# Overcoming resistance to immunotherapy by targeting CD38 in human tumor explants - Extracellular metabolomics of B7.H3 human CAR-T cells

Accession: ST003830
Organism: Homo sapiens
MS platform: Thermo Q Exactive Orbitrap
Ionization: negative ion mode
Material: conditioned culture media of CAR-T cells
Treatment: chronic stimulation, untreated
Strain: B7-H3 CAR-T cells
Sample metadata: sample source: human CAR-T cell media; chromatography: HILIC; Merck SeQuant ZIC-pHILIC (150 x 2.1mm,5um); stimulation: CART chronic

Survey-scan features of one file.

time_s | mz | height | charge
21 | 121.052 | 8.2e5 | -
21 | 232.924 | 5.8e5 | -
21 | 189.078 | 2.8e5 | -
28 | 106.041 | 2.1e6 | -
28 | 166.054 | 1.6e6 | -
28 | 132.057 | 1.5e6 | -
28 | 163.062 | 7.0e5 | -
28 | 171.067 | 6.2e5 | -
28 | 148.051 | 6.1e5 | -
28 | 133.052 | 5.0e5 | -
28 | 122.036 | 4.2e5 | -
28 | 175.062 | 3.6e5 | -
28 | 130.041 | 3.6e5 | -
28 | 147.067 | 3.3e5 | -
28 | 177.078 | 2.8e5 | -
40 | 132.057 | 7.8e5 | 1
40 | 121.052 | 4.9e5 | -
58 | 96.977 | 6.3e5 | -
69 | 166.054 | 1.7e6 | -
77 | 96.977 | 6.5e5 | -
78 | 128.035 | 7.3e5 | -
80 | 166.054 | 1.6e6 | -
82 | 100.985 | 1.2e6 | -
88 | 232.924 | 3.8e5 | -
89 | 106.041 | 1.7e6 | -
94 | 287.142 | 1.5e6 | -
96 | 489.277 | 4.3e5 | 1
96 | 587.384 | 4.0e5 | 2
97 | 166.054 | 1.9e6 | -
97 | 280.134 | 1.1e6 | 2
97 | 655.422 | 8.2e5 | 1
97 | 915.601 | 6.0e5 | 1
97 | 697.293 | 5.9e5 | 1
97 | 395.244 | 3.9e5 | -
99 | 107.036 | 2.4e6 | -
99 | 272.119 | 1.8e6 | -
99 | 132.056 | 1.2e6 | -
99 | 145.052 | 1.1e6 | -
99 | 131.036 | 8.8e5 | -
99 | 311.295 | 8.2e5 | 1
99 | 121.052 | 7.9e5 | -
99 | 393.277 | 6.3e5 | -
99 | 134.036 | 6.2e5 | -
99 | 287.644 | 6.1e5 | -
99 | 157.052 | 6.1e5 | -
99 | 120.056 | 5.4e5 | -
99 | 485.281 | 5.0e5 | -
99 | 569.243 | 4.8e5 | -
99 | 868.574 | 4.5e5 | -
99 | 473.282 | 4.5e5 | -
99 | 130.041 | 3.9e5 | -
99 | 198.078 | 3.9e5 | -
99 | 147.067 | 3.7e5 | -
99 | 499.148 | 3.2e5 | -
100 | 465.288 | 1.1e6 | 1
100 | 269.248 | 1.1e6 | -
100 | 467.304 | 6.4e5 | 1
100 | 239.140 | 5.0e5 | -
100 | 820.573 | 4.6e5 | -
100 | 280.116 | 3.9e5 | -
100 | 391.252 | 3.9e5 | -
100 | 347.280 | 3.7e5 | -
100 | 258.103 | 3.6e5 | -
100 | 846.590 | 3.4e5 | 1
100 | 258.121 | 3.1e5 | -
100 | 123.056 | 2.9e5 | -
100 | 431.337 | 2.8e5 | -
100 | 177.078 | 2.8e5 | -
101 | 274.123 | 2.2e6 | 2
101 | 163.062 | 7.8e5 | -
101 | 171.067 | 7.6e5 | -
101 | 148.051 | 7.4e5 | -
101 | 96.977 | 7.2e5 | -
101 | 255.250 | 6.7e5 | -
101 | 309.173 | 6.5e5 | -
101 | 122.036 | 6.4e5 | -
101 | 136.051 | 6.0e5 | -
101 | 357.301 | 4.9e5 | -
101 | 175.062 | 4.8e5 | -
101 | 222.093 | 4.2e5 | -
101 | 186.078 | 4.2e5 | -
101 | 202.073 | 4.1e5 | -
101 | 763.564 | 3.8e5 | -
101 | 162.067 | 3.8e5 | -
101 | 159.067 | 3.4e5 | -
101 | 81.046 | 3.4e5 | -
101 | 363.220 | 3.3e5 | -
101 | 112.040 | 3.2e5 | -
101 | 232.924 | 3.0e5 | -
101 | 108.020 | 3.0e5 | -
101 | 395.274 | 3.0e5 | -
101 | 349.204 | 3.0e5 | -
101 | 337.184 | 2.9e5 | -
102 | 266.119 | 1.6e6 | -
102 | 327.232 | 1.3e6 | 1
102 | 281.124 | 1.2e6 | 2
102 | 451.273 | 9.7e5 | 1
102 | 282.251 | 7.9e5 | -
102 | 671.143 | 7.7e5 | -
102 | 183.011 | 7.5e5 | -
102 | 272.620 | 6.2e5 | -
102 | 547.260 | 6.0e5 | -
102 | 403.306 | 5.3e5 | -
102 | 353.200 | 4.8e5 | -
102 | 329.269 | 4.2e5 | -
102 | 365.246 | 3.8e5 | -
102 | 329.248 | 3.4e5 | -
102 | 479.304 | 3.4e5 | -
102 | 373.276 | 3.2e5 | -
102 | 409.167 | 3.2e5 | -
103 | 265.147 | 3.1e6 | 1
103 | 374.244 | 1.8e6 | 1
103 | 435.957 | 1.6e6 | -
103 | 279.163 | 1.1e6 | -
103 | 225.133 | 1.0e6 | 2
103 | 388.155 | 7.4e5 | 1
103 | 313.077 | 6.9e5 | -
103 | 485.133 | 6.5e5 | 1
103 | 351.161 | 5.4e5 | -
103 | 421.226 | 4.8e5 | -
103 | 323.189 | 4.6e5 | -
103 | 437.257 | 3.7e5 | -
103 | 260.108 | 3.4e5 | -
103 | 305.248 | 3.2e5 | -
104 | 309.152 | 2.0e6 | 1
104 | 323.168 | 1.1e6 | 1
104 | 241.217 | 6.6e5 | -
104 | 341.179 | 6.1e5 | -
104 | 303.233 | 5.7e5 | -
104 | 299.258 | 4.8e5 | -
104 | 686.423 | 3.3e5 | -
104 | 270.251 | 2.8e5 | -
105 | 283.137 | 1.8e6 | 1
105 | 295.137 | 1.5e6 | -
105 | 343.227 | 1.2e6 | 1
105 | 279.123 | 8.0e5 | -
105 | 279.232 | 7.0e5 | -
105 | 325.147 | 5.5e5 | -
105 | 482.175 | 5.1e5 | -
105 | 395.151 | 4.4e5 | -
105 | 221.085 | 4.2e5 | -
105 | 337.145 | 3.5e5 | -
105 | 451.253 | 3.4e5 | -
105 | 339.163 | 3.4e5 | -
107 | 283.110 | 1.6e6 | -
107 | 253.217 | 1.4e6 | -
107 | 319.228 | 7.9e5 | 1
107 | 345.243 | 5.0e5 | -
107 | 295.227 | 4.9e5 | -
107 | 280.952 | 4.9e5 | -
107 | 297.116 | 4.6e5 | -
107 | 269.121 | 3.4e5 | -
107 | 229.082 | 3.3e5 | -
107 | 297.175 | 2.8e5 | -
108 | 407.164 | 2.8e6 | 1
108 | 337.053 | 1.9e6 | 1
108 | 269.211 | 1.9e6 | 1
108 | 297.243 | 1.6e6 | 1
108 | 327.163 | 7.4e5 | -
108 | 317.211 | 4.5e5 | -
108 | 313.148 | 4.5e5 | -
108 | 337.238 | 3.8e5 | -
108 | 321.243 | 3.4e5 | -
108 | 329.187 | 3.2e5 | -
108 | 267.107 | 3.0e5 | -
108 | 343.285 | 2.9e5 | -
109 | 239.059 | 3.0e6 | -
109 | 359.222 | 1.3e6 | 1
109 | 379.216 | 1.3e6 | 1
109 | 225.185 | 7.9e5 | 1
109 | 257.175 | 7.3e5 | -
109 | 189.104 | 6.7e5 | -
109 | 361.238 | 6.5e5 | -
109 | 471.118 | 5.7e5 | -
109 | 333.206 | 5.5e5 | -
109 | 248.079 | 5.3e5 | -
109 | 251.201 | 5.0e5 | -
109 | 311.222 | 4.9e5 | -
109 | 239.129 | 4.7e5 | -
109 | 240.058 | 4.6e5 | -
109 | 205.159 | 3.6e5 | -
109 | 216.074 | 3.1e5 | -
109 | 399.220 | 3.1e5 | -
110 | 223.028 | 1.6e6 | -
110 | 231.069 | 1.1e6 | -
110 | 293.645 | 9.3e5 | 2
110 | 329.169 | 8.6e5 | -
110 | 335.222 | 7.4e5 | 1
110 | 280.621 | 6.8e5 | -
110 | 221.154 | 5.8e5 | -
110 | 377.200 | 4.9e5 | -
110 | 255.069 | 3.9e5 | -
110 | 283.228 | 3.2e5 | -
111 | 216.124 | 1.6e6 | 1
111 | 413.198 | 1.3e6 | 1
111 | 271.227 | 1.2e6 | -
111 | 351.127 | 9.5e5 | 1
111 | 482.294 | 8.7e5 | 1
111 | 279.629 | 7.9e5 | -
111 | 241.180 | 6.5e5 | -
111 | 371.015 | 4.6e5 | -
111 | 265.180 | 3.9e5 | -
111 | 213.186 | 3.6e5 | -
111 | 230.090 | 3.0e5 | -
111 | 267.196 | 2.9e5 | -
111 | 175.062 | 2.9e5 | -
112 | 197.154 | 8.6e5 | -
112 | 285.043 | 6.3e5 | -
112 | 315.254 | 5.3e5 | -
112 | 283.075 | 5.2e5 | -
112 | 313.238 | 4.5e5 | -
112 | 294.652 | 3.9e5 | -
112 | 245.048 | 3.8e5 | -
112 | 375.217 | 3.5e5 | -
112 | 365.200 | 3.3e5 | -
112 | 236.165 | 3.2e5 | -
112 | 328.161 | 3.2e5 | -
112 | 188.096 | 3.2e5 | -
112 | 261.149 | 3.1e5 | -
112 | 195.139 | 2.9e5 | -
113 | 185.154 | 2.9e6 | 1
113 | 257.048 | 2.5e6 | -
113 | 365.117 | 2.3e6 | -
113 | 377.233 | 1.3e6 | -
113 | 379.249 | 6.4e5 | -
113 | 222.040 | 6.1e5 | -
113 | 401.087 | 5.0e5 | -
113 | 243.196 | 5.0e5 | -
113 | 280.637 | 4.5e5 | -
113 | 285.206 | 4.2e5 | -
113 | 584.357 | 3.8e5 | -
113 | 274.047 | 3.7e5 | -
113 | 213.149 | 3.5e5 | -
113 | 263.165 | 3.1e5 | -
115 | 263.005 | 6.3e5 | -
115 | 579.390 | 2.9e5 | -
116 | 181.054 | 2.9e6 | -
116 | 231.033 | 2.8e6 | 1
116 | 272.124 | 1.4e6 | 2
116 | 329.233 | 1.2e6 | 1
116 | 353.233 | 1.1e6 | -
116 | 501.216 | 8.9e5 | 1
116 | 393.230 | 5.0e5 | -
116 | 183.139 | 4.0e5 | -
117 | 213.022 | 2.5e6 | -
117 | 166.040 | 1.5e6 | -
117 | 631.253 | 1.5e6 | -
117 | 290.996 | 1.5e6 | -
117 | 395.065 | 9.1e5 | -
117 | 351.217 | 7.5e5 | -
117 | 185.118 | 7.2e5 | -
118 | 483.168 | 2.5e6 | -
118 | 149.009 | 1.5e6 | -
118 | 250.985 | 1.2e6 | -
118 | 659.284 | 1.1e6 | -
118 | 433.047 | 9.5e5 | -
118 | 169.123 | 8.9e5 | -
118 | 396.087 | 6.5e5 | -
119 | 645.268 | 2.4e6 | 1
119 | 385.075 | 1.1e6 | -
119 | 151.040 | 9.9e5 | -
120 | 74.005 | 2.1e6 | -
120 | 72.999 | 1.4e6 | -
120 | 705.149 | 1.3e6 | -
120 | 227.038 | 9.8e5 | -
120 | 369.068 | 9.7e5 | -
120 | 177.092 | 8.9e5 | -
120 | 99.986 | 7.3e5 | -
120 | 72.998 | 4.8e5 | -
122 | 83.274 | 2.5e6 | -
122 | 149.043 | 2.2e6 | -
122 | 74.246 | 1.7e6 | -
122 | 74.245 | 1.3e6 | -
122 | 155.107 | 1.2e6 | -
122 | 72.277 | 6.5e5 | -
122 | 71.991 | 5.1e5 | -
123 | 499.292 | 2.4e6 | -
123 | 192.034 | 2.0e6 | -
123 | 544.178 | 5.5e5 | -
124 | 174.038 | 1.2e6 | -
124 | 323.106 | 1.1e6 | -
124 | 365.215 | 8.6e5 | -
125 | 277.017 | 2.8e6 | -
125 | 128.017 | 2.7e6 | -
125 | 305.096 | 2.6e6 | 1
125 | 145.051 | 2.3e6 | -
125 | 132.056 | 1.9e6 | -
125 | 172.957 | 1.6e6 | -
125 | 172.007 | 1.6e6 | -
125 | 287.085 | 1.6e6 | -
125 | 121.052 | 1.4e6 | -
125 | 507.056 | 1.4e6 | -
125 | 208.043 | 1.3e6 | -
125 | 782.408 | 1.3e6 | -
125 | 190.033 | 1.2e6 | -
125 | 228.126 | 1.2e6 | -
125 | 158.028 | 1.1e6 | -
125 | 148.051 | 1.0e6 | -
125 | 243.088 | 9.0e5 | -
125 | 118.041 | 8.0e5 | -
125 | 329.649 | 7.3e5 | -
126 | 177.030 | 1.4e6 | -
126 | 129.055 | 9.2e5 | -
127 | 185.097 | 2.3e6 | -
127 | 347.243 | 1.9e6 | -
127 | 495.125 | 1.3e6 | -
127 | 143.071 | 1.3e6 | -
127 | 141.092 | 1.1e6 | -
127 | 242.175 | 9.9e5 | -
127 | 233.092 | 9.7e5 | -
127 | 329.094 | 8.9e5 | -
127 | 163.113 | 7.5e5 | -
127 | 140.071 | 5.2e5 | -
127 | 262.620 | 4.6e5 | -
127 | 343.088 | 3.9e5 | -
128 | 107.050 | 3.0e6 | -
128 | 165.103 | 1.8e6 | -
128 | 521.105 | 1.5e6 | -
128 | 263.627 | 1.0e6 | -
128 | 180.030 | 8.6e5 | -
128 | 142.100 | 7.4e5 | -
128 | 170.073 | 6.6e5 | -
128 | 209.129 | 4.6e5 | -
128 | 185.118 | 4.3e5 | -
130 | 514.283 | 2.6e6 | -
130 | 188.006 | 9.3e5 | -
130 | 319.227 | 6.0e5 | -
130 | 285.206 | 4.7e5 | -
130 | 80.965 | 4.2e5 | -
130 | 269.139 | 3.6e5 | -
130 | 264.984 | 3.6e5 | -
130 | 230.012 | 3.2e5 | -
131 | 349.086 | 1.9e6 | -
131 | 195.113 | 1.8e6 | -
131 | 171.102 | 1.8e6 | -
131 | 506.160 | 1.7e6 | 1
131 | 301.121 | 1.4e6 | -
131 | 487.121 | 1.2e6 | -
131 | 196.097 | 1.2e6 | -
131 | 149.072 | 1.2e6 | -
131 | 319.075 | 1.1e6 | -
131 | 159.102 | 9.1e5 | -
131 | 242.012 | 8.4e5 | -
131 | 221.154 | 6.5e5 | -
131 | 155.086 | 5.9e5 | -
131 | 512.268 | 4.5e5 | -
131 | 190.051 | 3.9e5 | -
131 | 207.041 | 3.6e5 | -
131 | 273.043 | 3.6e5 | -
131 | 281.160 | 3.6e5 | -
131 | 480.144 | 3.5e5 | -
131 | 223.108 | 3.4e5 | -
131 | 238.127 | 2.9e5 | -
131 | 418.041 | 2.9e5 | -
132 | 464.301 | 2.8e6 | 1
132 | 147.056 | 2.8e6 | -
132 | 714.181 | 2.8e6 | 1
132 | 145.052 | 2.7e6 | -
132 | 121.052 | 2.3e6 | -
132 | 163.062 | 2.3e6 | -
132 | 171.067 | 2.1e6 | -
132 | 178.087 | 2.1e6 | -
132 | 148.051 | 1.8e6 | -
132 | 538.131 | 1.8e6 | -
132 | 245.129 | 1.7e6 | -
132 | 174.056 | 1.5e6 | -
132 | 157.052 | 1.4e6 | -
132 | 241.084 | 1.4e6 | -
132 | 118.041 | 1.3e6 | -
132 | 684.219 | 1.2e6 | -
132 | 391.124 | 1.2e6 | -
132 | 200.093 | 1.1e6 | -
132 | 372.100 | 1.1e6 | -
132 | 157.087 | 1.1e6 | -
132 | 215.092 | 1.1e6 | -
132 | 122.036 | 1.1e6 | -
132 | 255.630 | 1.0e6 | -
132 | 185.027 | 1.0e6 | -
132 | 134.036 | 1.0e6 | -
132 | 136.052 | 9.9e5 | -
132 | 130.041 | 9.9e5 | -
132 | 464.186 | 9.5e5 | -
132 | 175.062 | 8.8e5 | -
132 | 386.208 | 8.3e5 | -
132 | 198.078 | 8.2e5 | -
132 | 189.078 | 8.0e5 | -
132 | 120.056 | 7.5e5 | -
132 | 203.558 | 7.5e5 | -
132 | 186.078 | 7.5e5 | -
132 | 162.067 | 7.3e5 | -
132 | 231.589 | 7.2e5 | -
132 | 145.087 | 7.2e5 | -
132 | 173.083 | 7.0e5 | -
132 | 127.076 | 7.0e5 | -
132 | 186.092 | 6.9e5 | -
132 | 186.998 | 6.9e5 | -
132 | 273.170 | 6.9e5 | -
132 | 154.087 | 6.8e5 | -
132 | 297.134 | 6.7e5 | -
132 | 245.104 | 6.4e5 | -
